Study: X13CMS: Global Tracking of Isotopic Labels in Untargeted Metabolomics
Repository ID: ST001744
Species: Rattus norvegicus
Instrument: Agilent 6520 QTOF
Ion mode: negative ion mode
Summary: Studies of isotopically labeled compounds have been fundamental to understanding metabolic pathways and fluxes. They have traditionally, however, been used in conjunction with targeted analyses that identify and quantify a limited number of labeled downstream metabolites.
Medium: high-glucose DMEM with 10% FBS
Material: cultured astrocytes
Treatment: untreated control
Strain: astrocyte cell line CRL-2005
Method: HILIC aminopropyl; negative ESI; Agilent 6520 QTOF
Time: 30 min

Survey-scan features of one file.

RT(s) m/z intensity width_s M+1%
1340 134.942 3.9e3 72 -
1340 372.682 3.3e3 64 -
1340 227.994 2.9e3 69 -
1341 166.859 1.2e4 77 -
1341 304.741 6.3e3 73 -
1341 570.521 3.7e3 69 -
1341 189.038 3.1e3 69 -
1343 640.458 5.5e3 68 -
1343 908.235 2.9e3 66 -
1344 155.064 1.1e4 86 -
1344 644.453 3.9e3 65 -
1344 586.495 3.4e3 58 -
1345 580.503 4.2e3 52 -
1347 510.564 6.3e3 67 -
1347 716.389 2.9e3 56 -
1349 170.854 5.1e3 77 -
1351 582.500 5.7e3 63 -
1351 87.973 4.3e3 88 -
1352 394.648 2.5e3 51 -
1353 378.673 3.4e3 66 -
1355 142.972 5.9e3 81 -
1356 450.608 6.4e3 64 -
1356 656.434 4.2e3 58 -
1356 512.562 3.3e3 66 -
1356 448.611 5.8e3 62 -
1356 584.497 5.4e3 61 -
1357 214.044 4.9e3 23 -
1357 522.546 4.6e3 54 -
1357 89.970 2.9e3 84 -
1358 140.975 5.0e3 82 -
1358 320.715 4.8e3 60 -
1358 392.650 4.4e3 54 -
1359 508.567 8.3e3 68 -
1359 374.679 6.5e3 69 -
1359 376.676 6.1e3 68 -
1359 72.943 4.0e3 95 -
1359 596.483 3.0e3 42 -
1360 336.132 4.2e3 55 -
1360 674.406 2.6e3 44 -
1361 658.429 4.3e3 60 -
1361 70.946 2.7e3 85 -
1362 600.471 3.6e3 51 -
1362 330.698 3.3e3 50 -
1363 524.541 6.1e3 57 -
1364 240.792 5.4e3 66 -
1364 452.605 4.4e3 62 -
1365 660.428 3.1e3 54 -
1366 318.718 1.1e4 63 -
1366 542.513 3.0e3 39 -
1366 654.439 2.6e3 54 -
1367 242.789 8.4e3 66 -
1367 540.518 3.5e3 46 -
1367 292.136 2.7e3 26 -
1368 130.086 2.5e3 88 -
1369 334.692 4.4e3 43 -
1369 260.760 3.6e3 49 -
1370 526.538 4.9e3 56 -
1370 336.690 2.4e3 23 -
1371 314.724 7.5e3 60 -
1371 598.475 3.8e3 46 -
1371 464.586 3.4e3 51 -
1371 528.537 2.7e3 57 -
1371 468.580 3.1e3 51 -
1372 258.763 5.9e3 48 -
1372 96.967 4.6e3 59 -
1372 466.583 4.4e3 48 -
1373 184.830 1.2e4 61 -
1373 332.695 5.5e3 50 -
1373 602.469 2.7e3 43 -
1374 244.786 4.7e3 65 -
1375 182.833 1.0e4 58 -
1375 186.828 5.6e3 58 -
1375 172.957 2.5e3 56 -
1376 785.239 3.5e3 68 -
1376 319.238 3.0e3 160 -
1377 783.239 7.8e3 72 -
1377 390.653 4.3e3 54 -
1377 672.411 2.6e3 43 -
1378 256.766 3.7e3 49 -
1378 291.207 3.5e3 227 -
1380 223.048 6.6e3 74 -
1380 160.060 3.3e3 18 -
1380 784.246 2.9e3 38 -
1382 129.042 3.5e3 27 -
1382 269.036 2.4e3 14 -
1383 174.106 6.8e3 16 -
1383 285.009 5.2e3 17 -
1384 267.038 4.1e3 12 -
1384 231.061 3.9e3 16 -
1385 283.012 7.0e3 15 -
1390 313.049 1.1e4 6 -
1390 258.995 9.1e3 5 -
1390 263.134 8.0e3 8 -
1391 219.009 7.6e3 5 -
1393 285.115 8.6e3 26 -
1394 275.106 1.2e4 19 -
1395 266.074 7.9e3 20 -
1395 306.986 4.1e3 22 -
1396 174.105 8.2e3 41 -
1396 104.036 3.7e3 68 -
1397 118.966 5.6e3 18 -
1397 158.991 3.4e3 25 -
1397 249.034 3.4e3 24 -
1398 134.942 2.6e3 11 -
1399 224.993 5.6e3 28 -
1399 315.109 5.1e3 21 -
1399 155.000 3.8e3 40 -
1399 255.106 2.7e3 21 -
1399 221.051 2.4e3 27 -
1400 231.063 9.4e3 32 -
1400 132.946 4.7e3 18 -
1400 300.110 2.8e3 22 -
1400 315.022 2.7e3 35 -
1401 145.062 4.0e3 112 -
1402 212.014 3.9e3 8 -
1402 233.058 3.7e3 24 -
1403 292.967 3.7e3 20 -
1403 215.047 2.7e3 25 -
1403 268.915 2.4e3 16 -
1404 131.082 6.6e3 42 -
1404 209.002 4.0e3 24 -
1408 332.142 4.4e3 34 -
1408 240.967 2.5e3 19 -
1409 194.986 5.4e3 46 -
1410 212.009 3.9e3 5 -
1411 292.971 3.1e3 20 -
1412 262.973 3.1e3 54 -
1413 144.972 3.9e3 39 -
1413 294.922 3.3e3 18 -
1414 308.950 2.9e3 33 -
1415 210.959 4.1e3 42 -
1416 325.051 4.5e3 56 -
1416 309.077 3.2e3 55 -
1416 341.024 3.2e3 52 -
1416 238.023 2.8e3 60 -
1418 278.946 5.0e3 50 -
1418 294.920 3.9e3 43 -
1419 137.035 5.8e3 50 -
1421 120.927 6.3e3 55 -
1421 296.891 3.0e3 8 -
1421 249.031 2.5e3 29 -
1423 222.048 6.5e3 59 -
1423 346.932 2.8e3 50 -
1424 238.931 3.3e3 46 -
1424 378.879 2.5e3 37 -
1425 393.037 2.5e3 53 -
1426 186.917 2.5e3 37 -
1427 354.846 3.0e3 34 -
1428 270.880 4.8e3 51 -
1428 362.907 3.2e3 41 -
1428 256.903 2.5e3 43 -
1431 409.010 2.8e3 52 -
1432 130.958 7.2e3 50 -
1433 338.867 4.0e3 33 -
1436 254.905 5.3e3 51 -
1437 189.039 1.0e4 42 -
1437 252.916 3.2e3 22 -
1437 46.003 2.5e3 70 -
1437 100.964 2.4e3 56 -
1438 212.921 4.0e3 39 -
1439 301.236 3.4e3 79 31
1439 322.892 2.9e3 43 -
1439 490.816 2.4e3 16 -
1440 196.946 1.2e4 41 -
1440 84.991 4.9e3 61 -
1441 129.963 2.7e3 45 -
1442 432.857 3.6e3 34 -
1442 236.938 3.2e3 41 -
1443 240.052 3.0e3 8 -
1444 180.972 1.2e4 45 -
1444 91.004 4.7e3 44 -
1444 320.900 2.9e3 41 -
1444 231.073 2.8e3 17 -
1445 348.894 8.0e3 33 -
1445 113.989 5.3e3 49 -
1445 296.884 4.5e3 33 -
1445 336.874 2.8e3 15 -
1446 364.870 6.0e3 35 -
1446 516.821 2.7e3 27 -
1446 152.977 2.5e3 47 -
1446 448.835 2.4e3 25 -
1446 316.944 2.4e3 37 -
1446 313.168 4.9e3 85 -
1446 500.843 3.1e3 33 -
1447 280.907 1.2e4 38 -
1447 248.959 1.0e4 39 -
1447 370.050 5.0e3 17 -
1447 252.913 3.2e3 25 -
1447 386.022 2.4e3 17 -
1448 302.063 1.2e4 18 17
1448 332.920 5.5e3 34 -
1448 416.881 3.7e3 29 -
1448 354.077 3.7e3 15 -
1448 404.863 2.6e3 40 -
1449 282.906 2.6e3 21 -
1451 88.040 2.6e3 22 -
1453 284.142 6.4e3 39 -
1454 331.995 3.6e3 11 -
1455 431.931 4.5e3 12 -
1455 447.905 3.4e3 12 -
